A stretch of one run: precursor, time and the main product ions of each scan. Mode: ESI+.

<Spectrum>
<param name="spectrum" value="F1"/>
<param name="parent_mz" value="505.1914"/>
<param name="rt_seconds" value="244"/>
<mz>83.0491 84.0519 143.0872 171.0798 175.0371 187.0456 199.0380 199.0739 201.0544 227.0703 228.0722 229.0869 245.0812 281.1176 283.1315 309.1107 327.1230 328.1269</mz>
<RelativeIntensity>80 2 2 1 4 1 3 3 2 48 5 2 8 8 2 2 100 13</RelativeIntensity>
</Spectrum>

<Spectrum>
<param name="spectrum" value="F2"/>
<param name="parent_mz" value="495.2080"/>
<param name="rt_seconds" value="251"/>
<mz>81.0654 103.0724 142.0775 156.0862 171.0712 175.0377 176.0442 184.0504 199.0786 203.0278 216.0718 217.0513 217.0921 218.0885 221.0471 221.1915 227.0712 228.0705 240.1056 245.0307 245.0811 245.9274 246.0835 329.1368 330.1420 418.2872</mz>
<RelativeIntensity>5 4 3 2 5 27 3 2 3 3 3 3 7 2 4 3 52 12 5 2 100 1 3 35 6 3</RelativeIntensity>
</Spectrum>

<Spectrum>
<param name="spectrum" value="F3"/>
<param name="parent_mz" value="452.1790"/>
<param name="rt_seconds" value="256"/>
<mz>93.0704 98.0539 133.1090 143.0827 145.0649 153.0647 155.0602 172.0830 175.0388 176.0440 177.0468 199.0702 215.0668 217.0617 217.0824 227.0700 228.0732 229.0753 245.0796 246.0493 246.0821 309.2192 330.1406 351.1061 352.1248 353.1111 356.2120 452.1786</mz>
<RelativeIntensity>5 5 7 8 5 6 6 16 91 20 10 9 6 5 7 54 47 9 100 5 85 6 8 17 23 5 5 100</RelativeIntensity>
</Spectrum>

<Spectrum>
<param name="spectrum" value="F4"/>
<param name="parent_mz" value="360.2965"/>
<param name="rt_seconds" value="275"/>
<mz>78.0189 79.0212 83.0448 83.0855 95.0843 97.0998 98.1103 111.1170 114.0890 124.1192 125.1251 135.1156 145.1005 149.1302 150.1335 151.1453 165.1581 191.1768 195.1724 199.2032 209.1917 212.2061 229.0228 240.2366 247.2346 265.2541 266.2644 282.2794</mz>
<RelativeIntensity>8 100 5 7 3 5 4 10 3 4 3 9 4 3 3 4 3 3 10 3 3 8 3 5 5 13 8 39</RelativeIntensity>
</Spectrum>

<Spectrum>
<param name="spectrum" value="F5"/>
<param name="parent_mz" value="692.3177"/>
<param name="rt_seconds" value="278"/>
<mz>107.0850 165.0728 171.1182 175.0385 181.0688 185.0532 189.0166 199.0457 199.0781 208.0611 215.0676 217.0887 223.1542 227.0719 228.0789 245.0796 246.0831 275.1038 316.2807 329.1386 330.1407 331.1395 348.1692 397.1605 441.2952 523.2395 656.3806 657.2681</mz>
<RelativeIntensity>2 3 3 25 3 3 3 9 3 2 3 19 3 97 9 87 8 3 2 100 15 3 2 3 3 2 3 4</RelativeIntensity>
</Spectrum>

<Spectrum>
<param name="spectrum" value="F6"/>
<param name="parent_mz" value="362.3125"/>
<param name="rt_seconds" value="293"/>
<mz>79.0213 80.0213 102.0905 109.0992 158.1525 166.1374 242.1943 242.2524 284.1144 284.2956 285.2975 286.0643</mz>
<RelativeIntensity>33 3 8 2 1 2 3 1 1 100 17 1</RelativeIntensity>
</Spectrum>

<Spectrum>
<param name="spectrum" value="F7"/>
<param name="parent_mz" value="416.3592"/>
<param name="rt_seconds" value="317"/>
<mz>79.0211 83.0485 83.0849 95.0843 97.0654 97.1015 109.0996 111.0801 121.0989 123.1176 125.0963 128.1066 135.1156 137.1332 139.1136 149.1299 163.1410 170.1560 177.1626 184.1686 240.2323 254.2439 303.3069 304.3169 321.3184 322.3226 338.3405 339.3447</mz>
<RelativeIntensity>100 3 10 7 5 7 4 7 6 7 3 4 5 4 7 8 3 3 6 3 3 4 13 4 32 6 83 23</RelativeIntensity>
</Spectrum>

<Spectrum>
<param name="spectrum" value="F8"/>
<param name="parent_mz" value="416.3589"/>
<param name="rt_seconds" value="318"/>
<mz>79.0199 81.0706 97.0523 111.0771 121.1047 135.1179 167.1233 170.1522 212.2071 226.2165 240.2283 279.2736 297.3325 303.3050 321.3138 322.3201 337.0772 338.2895 338.3453 339.3495</mz>
<RelativeIntensity>100 8 6 4 12 16 10 13 7 9 5 11 8 20 17 5 5 5 61 12</RelativeIntensity>
</Spectrum>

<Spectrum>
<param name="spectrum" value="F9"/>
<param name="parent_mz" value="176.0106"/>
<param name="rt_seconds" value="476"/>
<mz>76.9970 77.9885 86.0034 87.0508 95.0087 95.9992 97.0005 103.9714 104.0147 107.0005 107.9902 116.0044 116.9922 125.0105 134.0149 137.0048 153.9597 159.9723</mz>
<RelativeIntensity>6 3 17 2 100 5 5 5 32 4 4 27 3 7 4 5 3 4</RelativeIntensity>
</Spectrum>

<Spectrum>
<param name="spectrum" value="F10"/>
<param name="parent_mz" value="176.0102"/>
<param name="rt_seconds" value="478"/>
<mz>76.9999 78.0096 78.9879 86.0021 86.9891 88.0009 95.0088 95.0856 95.9986 97.0063 104.0142 108.9973 116.0057 116.9754 120.9664 137.0040</mz>
<RelativeIntensity>6 3 7 43 4 4 100 5 19 11 54 7 32 4 9 8</RelativeIntensity>
</Spectrum>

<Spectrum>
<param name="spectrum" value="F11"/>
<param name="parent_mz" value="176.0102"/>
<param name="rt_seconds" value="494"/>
<mz>86.0028 87.9978 95.0085 95.0827 95.1166 96.0100 96.9582 104.0151 105.0162 106.9978 116.0044 146.0049 147.0064</mz>
<RelativeIntensity>42 6 100 4 8 12 9 32 12 6 18 4 8</RelativeIntensity>
</Spectrum>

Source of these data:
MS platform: Maxis II HD Bruker q-TOF
Preparation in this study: Pooled pure compounds per plate column, analysed by LC-ESI-MS/MS on a Maxis II HD Bruker q-TOF in positive mode with one LC method.
Run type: standard
Study: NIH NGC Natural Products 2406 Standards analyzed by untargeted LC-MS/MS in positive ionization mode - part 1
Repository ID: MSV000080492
